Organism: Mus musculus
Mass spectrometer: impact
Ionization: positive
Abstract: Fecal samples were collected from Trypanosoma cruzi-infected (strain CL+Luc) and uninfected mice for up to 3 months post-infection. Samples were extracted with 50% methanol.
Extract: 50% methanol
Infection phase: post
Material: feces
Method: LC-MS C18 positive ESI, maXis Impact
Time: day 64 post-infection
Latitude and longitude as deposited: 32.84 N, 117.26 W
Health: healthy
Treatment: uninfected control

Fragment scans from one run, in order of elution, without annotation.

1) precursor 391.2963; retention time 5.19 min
**dominant, > 50 %** 159.1210,355.2661
**major, 20–50 %** 133.1054,145.1051,147.1208,161.1364,337.2552,356.2699
**minor, 5–20 %** 95.0905,105.0743,107.0899,121.1046,131.0901,135.1211,149.1366,173.1358,185.1364,195.1412,199.1525,213.1671,319.2441,373.2757

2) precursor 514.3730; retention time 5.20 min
**dominant, > 50 %** 131.0746,259.1840
**major, 20–50 %** 112.1166,287.1781,447.2946
**minor, 5–20 %** 103.0802,116.0754,132.0778,146.1003,189.1163,229.1568,260.1874
**trace, ≤ 5 %** 86.1021,113.1204,117.0955,147.1050,175.1363,221.1518,231.1873,288.1810,400.2595,512.2767

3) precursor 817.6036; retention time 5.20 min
**dominant, > 50 %** 355.2656,373.2762
**major, 20–50 %** 356.2688,374.2798,391.2864
**minor, 5–20 %** 159.1210,337.2553,392.2901
**trace, ≤ 5 %** 145.1056,147.1215,161.1365,173.1367,193.1255,195.1406,207.1416,235.1728,319.2453,338.2589,343.2650,345.2810,357.2722,375.2837

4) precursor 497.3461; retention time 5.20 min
**dominant, > 50 %** 131.0744
**major, 20–50 %** 103.0803,149.1010
**minor, 5–20 %** 117.0941,132.0778,189.1287,226.1824,339.2671
**trace, ≤ 5 %** 107.0895,126.0273,135.1198,145.1048,150.1052,151.1124,159.1204,175.1143,175.1368,240.1980,464.2839,465.2582,495.1208,495.2908

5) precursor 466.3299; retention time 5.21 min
**dominant, > 50 %** 123.0486,305.2151,447.2436
**major, 20–50 %** 85.0339,306.2167,429.2311
**minor, 5–20 %** 107.0906,119.0899,137.0658,144.1051,145.1051,147.1219,159.1204,161.1363,277.2202,355.2677,407.2424,422.2061,437.2795,446.2774,446.7891,448.2472

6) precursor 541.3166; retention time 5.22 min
**dominant, > 50 %** 138.0956,251.1786,279.1736
**major, 20–50 %** 263.1425,426.2408
**minor, 5–20 %** 116.0752,120.0849,122.0646,139.0984,140.1107,207.1527,235.1480,252.1815,280.1763,427.2444
**trace, ≤ 5 %** 208.1547,223.1833,233.1685,264.1454,285.1620,382.2152,398.2467

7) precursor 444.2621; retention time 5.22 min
**dominant, > 50 %** 138.0955
**major, 20–50 %** 251.1789
**minor, 5–20 %** 122.0642,139.0986,140.1110,207.1529,235.1467,252.1820,279.1743
**trace, ≤ 5 %** 94.0698,96.0839,120.0853,122.1000,124.0804,166.0906,208.1581,223.1836,233.1681,253.1922,297.1838,317.1889,400.2248

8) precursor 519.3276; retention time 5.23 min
**dominant, > 50 %** 447.2955
**major, 20–50 %** 448.2978
**minor, 5–20 %** 449.2999
**trace, ≤ 5 %** 146.0994,188.0746,259.1835,260.1865,389.2509

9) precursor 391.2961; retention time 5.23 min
**dominant, > 50 %** 159.1209,355.2666
**major, 20–50 %** 107.0913,133.1057,135.1219,145.1056,147.1211,199.1521,213.1665,337.2553
**minor, 5–20 %** 93.0750,95.0907,105.0745,119.0893,121.1059,131.0888,157.1063,161.1366,173.1360,227.1852,353.2489,356.2693

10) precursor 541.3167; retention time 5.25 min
**dominant, > 50 %** 138.0957,251.1786,279.1731
**minor, 5–20 %** 116.0753,120.0849,122.0638,139.0984,140.1109,207.1527,235.1470,252.1823,263.1426,280.1774,398.2477,426.2405,427.2460
**trace, ≤ 5 %** 131.0744,223.1853,227.1074,233.1703,264.1464,382.2127

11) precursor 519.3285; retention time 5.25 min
**dominant, > 50 %** 447.2951
**major, 20–50 %** 448.2988
**trace, ≤ 5 %** 147.1025,165.0957,259.1855,260.1891,335.1944,353.2096,389.2507,449.2979,500.3457,517.3145,517.3472

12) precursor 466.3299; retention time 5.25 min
**dominant, > 50 %** 123.0487,305.2146
**major, 20–50 %** 85.0335,277.2193,306.2177,407.2449
**minor, 5–20 %** 124.0519,144.1061,163.0796,278.2229,408.2487
**trace, ≤ 5 %** 81.0764,95.0909,111.0498,137.0651,145.1070,177.0940,287.1996,307.2162,323.2267,337.2248,343.2299

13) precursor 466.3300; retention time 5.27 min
**dominant, > 50 %** 85.0336,123.0486,305.2139
**major, 20–50 %** 277.2198
**minor, 5–20 %** 124.0518,144.1067,149.0639,163.0793,306.2182,337.2270,407.2479,408.2476
**trace, ≤ 5 %** 95.0898,107.0899,109.1053,133.1079,137.0648,145.1060,191.1115,269.1971,287.2045,319.2110

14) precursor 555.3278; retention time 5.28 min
**dominant, > 50 %** 130.0543,144.1055,189.1682,333.2102
**major, 20–50 %** 85.0333,105.0745,119.0901,122.0320,130.0898,131.0745,133.1051,147.1231,160.0465,164.0432,177.0579,243.1482,299.1794,426.2687
**minor, 5–20 %** 91.0577,137.0642,188.1128,327.1758

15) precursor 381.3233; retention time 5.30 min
**dominant, > 50 %** 151.0797,346.2765,363.3033
**major, 20–50 %** 163.0800,275.2034,292.2311,347.2811,364.3068
**minor, 5–20 %** 123.0849,135.0851,147.0842,149.1002,152.0801,164.0784,165.0949,175.1157,177.0958,187.1156,229.1983,247.2084,257.1924,276.2087

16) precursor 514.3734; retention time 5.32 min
**dominant, > 50 %** 131.0748,445.2798
**major, 20–50 %** 103.0797,259.1834,447.2947
**minor, 5–20 %** 116.0741,132.0774,145.1076,171.1078,173.1340,184.0777,189.1170,247.1628,277.2117,287.1779,331.0855,333.1489,370.2465,446.2868,497.3084,511.2918,512.2697

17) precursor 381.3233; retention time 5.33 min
**dominant, > 50 %** 151.0794,163.0796,346.2773,363.3035
**major, 20–50 %** 135.0855,275.2042,292.2301,347.2810
**minor, 5–20 %** 72.0868,123.0856,145.1048,147.0845,149.1003,164.0779,165.0941,175.1159,177.0952,191.1096,229.1990,247.2096,257.1942,364.3078

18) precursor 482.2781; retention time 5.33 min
**dominant, > 50 %** 176.1108,289.1945,335.1927
**major, 20–50 %** 158.1004,169.1376,188.1470,245.1680,290.1969,353.2025
**minor, 5–20 %** 86.1014,120.0843,132.0860,160.0796,160.1155,166.0909,177.1143,189.1507,241.1583,279.1720,317.1848,336.1952,354.2084

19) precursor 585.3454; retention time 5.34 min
**dominant, > 50 %** 216.1053,329.1882
**major, 20–50 %** 357.1841
**minor, 5–20 %** 86.0997,116.0744,120.0838,182.1217,217.1085,244.1027,284.1688,299.1404,330.1915,358.1867,583.3550
**trace, ≤ 5 %** 159.1184,168.1070,242.0851,285.1629,295.2048,470.2651,582.3562,583.2390

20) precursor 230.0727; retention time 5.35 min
**dominant, > 50 %** 128.0661,145.0687,161.0461,189.0405,215.0432
**minor, 5–20 %** 117.0742,129.0703,144.0621,146.0225,146.0722,155.0558,156.0592,162.0494,171.0314,190.0446,197.0887,212.0543,216.0459
**trace, ≤ 5 %** 127.0614,198.0963,214.0440,217.0452

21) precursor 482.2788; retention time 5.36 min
**dominant, > 50 %** 335.1920,353.2022
**major, 20–50 %** 176.1108,241.1583,289.1935
**minor, 5–20 %** 84.0857,86.1013,128.0765,158.1006,160.0788,169.1373,169.1740,177.1152,188.1481,242.1613,245.1681,279.1733,290.1969,317.1837,336.1962,354.2055,463.3192

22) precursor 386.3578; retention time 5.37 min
**dominant, > 50 %** 350.3079
**major, 20–50 %** 351.3119,367.3348
**minor, 5–20 %** 72.0868,95.0908,121.1060,135.1205,332.3000,368.3350
**trace, ≤ 5 %** 81.0756,91.0588,93.0749,107.0900,109.1073,131.0887,144.1074,157.1072,159.1186,233.2282,333.3002,352.3136,353.2486

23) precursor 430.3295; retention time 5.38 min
**dominant, > 50 %** 85.0334
**major, 20–50 %** 287.2246,325.2409
**minor, 5–20 %** 86.0376,95.0903,109.1064,121.1067,123.1216,135.1205,139.1145,144.1059,145.1060,149.1369,153.1294,205.1980,223.2092,251.2041,269.2150,288.2292,326.2433,353.2356,413.3079

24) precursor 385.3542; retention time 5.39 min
**dominant, > 50 %** 350.3081
**major, 20–50 %** 367.3347
**minor, 5–20 %** 72.0872,121.1050,135.1218,149.1342,332.2964,351.3102,368.3337
**trace, ≤ 5 %** 79.0589,81.0752,95.0895,98.0643,107.0892,109.1059,119.0913,123.1222,159.1204,173.1377,233.2271,353.2542,383.2926

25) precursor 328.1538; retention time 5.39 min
**dominant, > 50 %** 238.1144,268.1242,298.1352
**major, 20–50 %** 208.1030,215.1131,239.1194,245.1210,259.1208,275.1306
**minor, 5–20 %** 81.0744,95.0898,202.1026,209.1084,216.1188,227.1123,228.1157,229.1084,257.1206,266.1280,269.1271,277.1290,289.1307

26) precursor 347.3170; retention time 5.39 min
**dominant, > 50 %** 241.0454,299.0330
**major, 20–50 %** 258.0080,345.0385
**minor, 5–20 %** 93.0733,105.0037,105.0722,107.0914,242.0522,259.0128,260.0037,284.0095,284.0678,300.0384,301.0331,315.0537,330.2811,345.1006
**trace, ≤ 5 %** 109.1052,240.0400,243.0467,267.0623

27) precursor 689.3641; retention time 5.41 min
**dominant, > 50 %** 462.2691
**major, 20–50 %** 337.2550,463.2723
**minor, 5–20 %** 126.0264,146.0640,174.0587,192.0693,208.0665,227.1469,319.2448,338.2589,464.2694
**trace, ≤ 5 %** 159.1206,199.1518,209.1360,213.1656,227.1836,241.1995,318.2094,320.2466,352.1595,653.3278

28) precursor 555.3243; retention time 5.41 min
**dominant, > 50 %** 85.0333,130.0904,333.2084
**major, 20–50 %** 119.0901,133.1058,144.1060,164.0412,183.0696,189.1667,203.1840,274.1148
**minor, 5–20 %** 105.0744,122.0313,145.1051,147.1205,148.1012,231.1798,243.1492,334.2126,378.2677,394.2974,426.2715

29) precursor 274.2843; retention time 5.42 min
**dominant, > 50 %** 256.2669
**major, 20–50 %** 88.0811,106.0911
**minor, 5–20 %** 70.0716,91.0610,102.0951,106.0713,129.0749,212.2412,230.2502,257.2705
**trace, ≤ 5 %** 85.1059,105.0758,107.0917,119.0913,133.1031,135.1199,138.0405,159.1216,161.1342

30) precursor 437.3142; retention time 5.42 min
**dominant, > 50 %** 204.1788,267.2108,276.1985,339.2314
**major, 20–50 %** 125.1017,277.2027,321.2208,335.1931,353.2020
**minor, 5–20 %** 107.0903,130.0902,136.0656,145.1070,149.0992,210.1546,268.2128,275.2148,340.2338,348.0614,349.0642,355.2670,381.3175

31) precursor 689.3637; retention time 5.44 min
**dominant, > 50 %** 462.2690
**major, 20–50 %** 337.2552,463.2725
**minor, 5–20 %** 126.0264,146.0646,174.0590,192.0691,208.0669,227.1454,318.2084,319.2450,338.2584,464.2702
**trace, ≤ 5 %** 159.1210,199.1532,209.1351,213.1673,227.1825,320.2473,355.2666,480.2847,653.3266

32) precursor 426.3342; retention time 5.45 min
**dominant, > 50 %** 355.2667
**major, 20–50 %** 356.2705
**minor, 5–20 %** 147.1206,159.1225,161.1367,213.1662,245.1568,247.1724,337.2577,373.2778
**trace, ≤ 5 %** 95.0908,105.0734,107.0896,121.1059,145.1050,185.1378,187.1497,227.1816,254.2057,261.1873,357.2736,374.2781

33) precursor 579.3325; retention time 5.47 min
**dominant, > 50 %** 289.1945,577.3579
**major, 20–50 %** 263.1425,317.1877,505.3364
**minor, 5–20 %** 116.0747,120.0856,169.1372,176.1109,188.1469,245.1689,273.1641,290.1977,297.1270,318.1930,464.2575,506.3391
**trace, ≤ 5 %** 86.1020,158.1000,177.1131,264.1475,577.2676

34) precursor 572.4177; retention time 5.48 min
**dominant, > 50 %** 131.0747
**minor, 5–20 %** 103.0799,117.0952,132.0786,175.1378,189.1149,505.3376
**trace, ≤ 5 %** 85.0714,99.0849,116.0754,143.1111,161.1215,180.1091,219.1591,233.1741,234.1797,247.1564,251.1864,305.2041,471.2720,492.3363,570.2870

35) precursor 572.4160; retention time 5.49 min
**dominant, > 50 %** 131.0746
**minor, 5–20 %** 103.0797,117.0952,132.0780,189.1151,505.3380
**trace, ≤ 5 %** 85.0697,99.0844,118.0990,161.1218,171.1052,175.1378,176.1375,219.1628,233.1758,247.1581,305.2009,492.3319,555.3704,556.3798

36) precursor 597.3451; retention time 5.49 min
**dominant, > 50 %** 180.1060,238.0895
**major, 20–50 %** 181.1087,210.0947,256.0997,303.1732,304.1761,323.1784,351.1732
**minor, 5–20 %** 86.1012,124.0799,211.0981,228.1050,239.0933,305.1787,324.1820,337.2555,343.1673,344.1736,345.1797,462.2685,469.2570

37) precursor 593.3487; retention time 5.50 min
**dominant, > 50 %** 180.1060,303.1736
**minor, 5–20 %** 124.0800,181.1092,304.1769,343.1676,344.1743,468.2512
**trace, ≤ 5 %** 164.0748,210.0950,238.0896,305.1808,323.1778,345.1785,469.2548

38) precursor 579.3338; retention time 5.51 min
**dominant, > 50 %** 577.3577
**major, 20–50 %** 505.3368
**minor, 5–20 %** 506.3406
**trace, ≤ 5 %** 176.1111,289.1945,507.3422

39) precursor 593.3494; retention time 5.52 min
**dominant, > 50 %** 180.1058,303.1734
**minor, 5–20 %** 124.0799,181.1090,304.1764,343.1681,344.1743,468.2511
**trace, ≤ 5 %** 164.0748,238.0888,301.1581,305.1788,345.1770,469.2552

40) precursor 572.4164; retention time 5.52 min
**dominant, > 50 %** 131.0747
**minor, 5–20 %** 103.0802,117.0953,132.0780,189.1161,505.3354
**trace, ≤ 5 %** 59.0558,85.0695,115.0797,175.1365,200.1130,233.1801,247.1573,251.1883,305.2044,555.3751

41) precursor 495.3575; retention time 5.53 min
**dominant, > 50 %** 255.1734
**major, 20–50 %** 183.1890,189.1320,331.2288,432.3155,477.3329
**minor, 5–20 %** 95.0911,123.0497,128.0741,128.1116,130.0910,147.1202,149.0990,166.1666,192.1423,256.1761,320.2235,334.2390,372.1929,433.3148,449.3401,478.3384

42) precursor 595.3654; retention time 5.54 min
**dominant, > 50 %** 180.1059
**major, 20–50 %** 303.1736
**minor, 5–20 %** 181.1089,304.1767,470.2667
**trace, ≤ 5 %** 124.0799,126.0956,305.1870,343.1686,344.1746,345.1836,468.2527,471.2700

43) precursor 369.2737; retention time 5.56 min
**dominant, > 50 %** 334.3117
**major, 20–50 %** 147.1199,180.1083,335.2366

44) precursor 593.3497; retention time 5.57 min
**dominant, > 50 %** 180.1059,303.1735
**minor, 5–20 %** 124.0802,181.1091,304.1764,343.1681,344.1745,468.2516
**trace, ≤ 5 %** 164.0750,305.1832,345.1806,469.2543,470.2649

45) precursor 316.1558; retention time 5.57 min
**dominant, > 50 %** 180.1055
**major, 20–50 %** 95.0896,222.0484,240.0584
**minor, 5–20 %** 81.0757,93.0764,107.0906,109.1056,119.0893,124.0814,133.1054,135.1206,138.0955,147.1204,149.1367,161.1381,181.1100,196.0688,204.0366,224.0621,242.0718,258.0682

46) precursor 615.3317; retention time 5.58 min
**dominant, > 50 %** 313.1552,325.1556
**major, 20–50 %** 202.0879,314.1566
**minor, 5–20 %** 131.0748,146.0606,180.1067,303.1723,315.1700,326.1596,490.2325
**trace, ≤ 5 %** 181.1100,203.0913,281.1348,281.1637,327.1674,366.1533,367.1678,462.2725,491.2298,492.1269,508.2143

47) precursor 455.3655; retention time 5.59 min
**dominant, > 50 %** 85.0335,277.2196
**major, 20–50 %** 121.1053,135.1209,144.1063,361.2407,379.2508
**minor, 5–20 %** 93.0739,95.0903,107.0900,109.1061,133.1059,145.1069,147.1206,149.1368,159.1223,161.1366,165.1320,241.1974,259.2089,263.0825,278.2234

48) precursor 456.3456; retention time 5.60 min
**dominant, > 50 %** 85.0334,277.2194
**major, 20–50 %** 121.1054,135.1209,144.1059,379.2509
**minor, 5–20 %** 93.0748,95.0905,107.0898,109.1058,119.0901,133.1052,145.1066,147.1209,149.0997,149.1368,161.1366,165.1311,175.1523,259.2093,278.2228,361.2400

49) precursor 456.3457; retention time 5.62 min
**dominant, > 50 %** 85.0337,149.1005,277.2190
**major, 20–50 %** 121.1053,135.1221,144.1069,189.1303
**minor, 5–20 %** 93.0751,95.0900,107.0897,109.1056,133.1049,145.1071,147.1214,149.1372,159.1217,161.1371,259.2093,278.2231,351.2523,361.2416,379.2495

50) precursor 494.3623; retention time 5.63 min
**dominant, > 50 %** 123.0490,149.1003,333.2433
**major, 20–50 %** 85.0342,189.1317,305.2506,334.2495
**minor, 5–20 %** 109.1061,121.1048,135.1227,137.0622,143.1111,144.1054,150.1056,165.0924,175.1162,175.1535,203.1484,306.2529,435.2768,491.3356,492.3421

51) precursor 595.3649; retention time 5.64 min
**dominant, > 50 %** 180.1058
**major, 20–50 %** 303.1732
**minor, 5–20 %** 181.1092,304.1755,343.1682,344.1737,457.2566,468.2519
**trace, ≤ 5 %** 124.0799,162.0587,190.0535,208.0653,305.1857,337.2554,345.1793,458.2647,462.2703,463.2701,469.2543,470.2684,593.3337

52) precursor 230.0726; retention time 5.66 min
**dominant, > 50 %** 202.0363
**major, 20–50 %** 158.0639,169.0568
**minor, 5–20 %** 130.0332,156.0843,170.0612,174.0416,196.0798,197.0876,202.0719,203.0386,215.0442
**trace, ≤ 5 %** 115.0597,129.0740,168.0473,168.0850,175.0295,182.0642,184.0258,184.0794,186.0400,204.0334

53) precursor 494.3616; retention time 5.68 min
**dominant, > 50 %** 123.0483,333.2458
**major, 20–50 %** 85.0335,305.2505,334.2484,435.2763
**minor, 5–20 %** 124.0524,144.1062,163.0805,306.2541,436.2776
**trace, ≤ 5 %** 111.0476,137.0642,147.0480,149.0638,149.0997,165.0961,189.1311,315.2354,335.2491,351.2553,357.2429

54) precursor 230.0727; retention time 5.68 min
**dominant, > 50 %** 169.0567,202.0361
**major, 20–50 %** 130.0325,158.0629,174.0422
**minor, 5–20 %** 147.0298,156.0848,159.0306,168.0844,170.0635,184.0310,197.0876,202.0733,203.0378,204.0336,215.0443
**trace, ≤ 5 %** 140.0531,154.0720,175.0473,184.0800,186.0415,196.0774

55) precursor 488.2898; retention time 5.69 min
**dominant, > 50 %** 86.1016,116.0748
**major, 20–50 %** 232.1351,486.3803
**minor, 5–20 %** 70.0720,85.0330,117.0780,149.1011,165.0958,229.1588
**trace, ≤ 5 %** 91.0618,93.0751,95.0904,119.0911,133.1053,135.1214,137.1006,145.1043,147.1198,151.0778,204.1429,233.1394

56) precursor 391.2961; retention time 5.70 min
**dominant, > 50 %** 327.2714,355.2668
**major, 20–50 %** 131.0901,133.1060,147.1203,159.1214,161.1375,173.1350,199.1523,201.1663,215.1835,309.2618,337.2560,353.2533,356.2722,373.2758
**minor, 5–20 %** 81.0749,107.0898,121.1040,145.1047,149.1365,213.1685

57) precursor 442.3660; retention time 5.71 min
**dominant, > 50 %** 85.0335
**major, 20–50 %** 144.1062
**minor, 5–20 %** 83.0907,95.0896,97.1061,109.1056,263.2395
**trace, ≤ 5 %** 81.0751,86.0360,121.1060,123.1215,133.1060,135.1218,145.1077,147.1206,149.1003,149.1361,161.1348,175.1530,245.2296,269.1769,365.2727

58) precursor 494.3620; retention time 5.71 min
**dominant, > 50 %** 85.0335,123.0484,333.2452
**major, 20–50 %** 305.2509,334.2487,435.2743
**minor, 5–20 %** 124.0515,144.1052,149.0995,306.2548,436.2795
**trace, ≤ 5 %** 111.0485,137.0632,145.1064,149.0634,151.0811,163.0801,165.0953,189.1307,315.2308,335.2523,351.2536

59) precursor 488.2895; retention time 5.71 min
**dominant, > 50 %** 86.1012,116.0752
**major, 20–50 %** 232.1371
**minor, 5–20 %** 70.0719,117.0773,119.0919,121.1046,149.1008,159.1215,165.0933,205.1247,217.1303,233.1413,260.1316,485.3065,486.3785
**trace, ≤ 5 %** 91.0583,133.1038,161.1350,179.1097,182.1191,229.1558

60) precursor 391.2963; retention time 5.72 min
**dominant, > 50 %** 355.2660
**major, 20–50 %** 105.0751,133.1057,145.1063,147.1214,159.1198,161.1362,373.2756
**minor, 5–20 %** 81.0754,93.0745,95.0900,107.0903,119.0899,121.1053,135.1216,173.1373,187.1505,199.1545,201.1683,213.1663,215.1832,353.2509

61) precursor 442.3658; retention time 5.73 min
**dominant, > 50 %** 85.0334
**major, 20–50 %** 144.1069,149.1003
**minor, 5–20 %** 95.0910,109.1048,121.1058,135.1210,147.1214,161.1366,175.1520,189.1302,263.2413
**trace, ≤ 5 %** 81.0742,86.0370,93.0748,97.1066,119.0885,123.1209,133.1068,149.1374,150.1040,159.1219

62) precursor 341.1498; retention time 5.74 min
**dominant, > 50 %** 165.0221
**minor, 5–20 %** 85.0337,183.0319,285.0805
**trace, ≤ 5 %** 105.0751,141.0228,147.0464,166.0240,179.0347,183.1756,184.0380,191.0384,282.0329,286.0886

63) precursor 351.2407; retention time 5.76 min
**dominant, > 50 %** 95.0904,109.1052
**major, 20–50 %** 81.0751,93.0750,107.0893,119.0888,121.1059,123.1213,133.1057,135.1203,145.1054,147.1217,161.1374,261.2249,279.2356
**minor, 5–20 %** 105.0747,131.0920,137.1361,149.1378,159.1196,165.1308,173.1376
